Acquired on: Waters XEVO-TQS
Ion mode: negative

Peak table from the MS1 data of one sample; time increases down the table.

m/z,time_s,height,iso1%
178.484,531,5.5e5,-
210.473,531,4.3e5,-
146.629,531,4.2e5,-
210.273,531,3.8e5,-
191.120,531,3.5e5,-
161.194,531,3.2e5,-
160.595,533,2.1e6,-
178.883,533,1.0e6,-
136.720,533,7.3e5,-
178.551,533,7.3e5,-
169.174,533,4.6e5,-
162.391,535,1.4e6,-
450.018,535,1.1e6,-
78.463,535,5.7e5,-
160.196,535,5.1e5,-
112.846,535,4.6e5,-
450.284,535,3.7e5,-
162.657,537,1.3e6,-
160.329,537,8.3e5,-
135.124,537,6.3e5,-
164.519,537,6.3e5,-
248.978,537,6.0e5,-
164.785,537,4.3e5,-
160.529,539,1.6e6,-
162.923,539,1.3e6,-
132.664,539,1.0e6,-
168.442,539,5.6e5,-
112.713,539,5.6e5,-
133.063,539,5.5e5,-
78.729,539,4.4e5,-
180.746,539,3.5e5,-
162.457,541,9.4e5,-
422.153,541,8.3e5,-
164.984,541,2.9e5,-
112.646,541,2.2e5,-
422.020,543,1.2e6,-
421.953,543,1.1e6,-
163.056,543,6.7e5,-
150.952,543,6.4e5,-
96.619,543,5.6e5,-
190.322,543,4.6e5,-
128.407,543,3.5e5,-
135.058,543,2.9e5,-
209.076,543,2.4e5,-
160.928,545,1.5e6,-
137.851,545,9.7e5,-
208.610,545,7.7e5,-
174.960,545,5.4e5,-
160.263,545,4.9e5,-
450.350,545,3.1e5,-
136.920,545,3.0e5,-
96.486,545,2.7e5,-
422.685,547,1.2e6,67
128.873,547,7.0e5,-
211.071,547,5.4e5,-
231.953,547,4.8e5,-
208.743,549,8.5e5,-
116.769,549,5.8e5,-
136.853,549,5.4e5,-
178.750,549,5.2e5,-
136.787,549,4.9e5,-
130.935,549,4.8e5,-
150.753,549,4.5e5,-
208.876,549,3.7e5,-
162.524,551,1.6e6,-
132.797,551,1.0e6,-
178.684,551,6.4e5,-
330.977,551,6.0e5,-
128.806,551,5.0e5,-
174.561,551,4.2e5,-
134.326,551,4.1e5,-
213.000,551,2.4e5,-
154.743,551,2.1e5,-
134.725,553,1.7e6,-
160.529,553,1.4e6,-
174.827,553,9.8e5,-
96.552,553,7.4e5,-
160.662,553,6.8e5,-
248.845,553,5.5e5,-
78.397,553,3.9e5,-
174.361,553,3.7e5,-
98.680,553,2.6e5,-
421.754,555,1.2e6,-
450.084,555,8.8e5,-
132.930,555,7.9e5,-
79.062,555,7.3e5,-
422.552,555,5.8e5,-
208.943,555,5.7e5,-
416.034,555,3.0e5,-
134.858,557,1.5e6,-
128.540,557,9.4e5,-
132.265,557,8.0e5,-
450.018,557,3.4e5,-
132.597,559,1.4e6,-
422.485,559,1.1e6,-
178.950,559,9.9e5,-
178.551,559,8.0e5,-
212.734,559,6.9e5,-
96.951,561,1.1e6,-
165.051,561,8.4e5,-
132.664,561,8.2e5,-
190.389,561,7.9e5,-
137.518,561,7.2e5,-
162.258,563,9.8e5,-
422.219,563,8.5e5,-
190.721,563,7.9e5,-
137.651,563,7.1e5,-
449.818,563,5.9e5,-
160.196,563,5.0e5,-
146.629,563,3.1e5,-
128.474,563,3.0e5,-
134.792,565,1.4e6,-
160.529,565,1.3e6,-
174.760,565,7.3e5,-
164.519,565,6.8e5,-
422.419,565,4.3e5,-
286.885,565,3.3e5,-
136.255,565,2.3e5,-
160.462,567,1.5e6,-
134.526,567,1.1e6,-
160.728,567,1.0e6,-
132.398,567,7.6e5,-
265.005,567,3.9e5,-
235.611,567,3.0e5,-
421.754,569,1.7e6,-
134.592,569,1.3e6,-
96.752,569,8.3e5,-
191.187,569,6.4e5,-
136.521,569,5.8e5,-
110.784,569,3.6e5,-
162.723,571,1.1e6,-
160.928,571,9.8e5,-
161.061,571,7.7e5,-
146.962,571,6.8e5,-
128.607,571,6.4e5,-
180.613,573,1.2e6,-
190.522,573,7.3e5,-
79.128,573,6.0e5,-
164.718,573,5.1e5,-
208.743,573,4.5e5,-
150.819,573,3.6e5,-
160.662,575,9.2e5,-
174.627,575,8.9e5,-
423.150,575,7.0e5,-
174.494,575,4.3e5,-
129.072,575,4.2e5,-
366.755,575,3.1e5,-
190.854,577,1.3e6,-
190.655,577,8.1e5,-
421.621,577,6.7e5,-
132.996,577,6.3e5,-
146.496,577,5.6e5,-
96.419,577,5.5e5,-
132.464,577,5.0e5,-
422.286,579,1.2e6,-
163.056,579,9.9e5,-
249.044,579,9.4e5,-
175.026,579,8.6e5,-
132.730,579,7.4e5,-
78.995,579,7.3e5,-
178.551,579,6.2e5,-
190.987,579,6.0e5,-
96.486,579,3.7e5,-
98.481,579,3.6e5,-
146.895,579,2.7e5,-
96.885,581,1.2e6,-
422.552,581,1.1e6,-
162.856,581,8.9e5,-
78.596,581,7.9e5,-
128.740,581,6.9e5,-
450.217,581,6.1e5,-
172.632,581,3.9e5,-
180.679,581,3.8e5,-
423.017,581,3.5e5,-
180.879,583,7.7e5,-
212.933,583,5.1e5,-
208.677,583,4.3e5,-
422.818,583,3.0e5,-
134.526,585,1.5e6,-
191.054,585,1.3e6,-
210.739,585,9.5e5,-
179.083,585,8.4e5,-
134.326,585,6.7e5,-
134.393,585,6.2e5,-
147.095,585,4.2e5,-
175.159,585,2.1e5,-
160.861,587,1.1e6,-
128.873,587,8.3e5,-
190.455,587,7.4e5,-
78.929,589,6.0e5,-
190.588,589,5.0e5,-
164.652,589,4.0e5,-
112.646,589,3.1e5,-
160.396,591,1.4e6,-
190.788,591,1.0e6,-
162.923,591,9.6e5,-
210.805,591,9.4e5,-
422.020,591,9.2e5,-
180.812,591,7.8e5,-
180.746,591,3.9e5,-
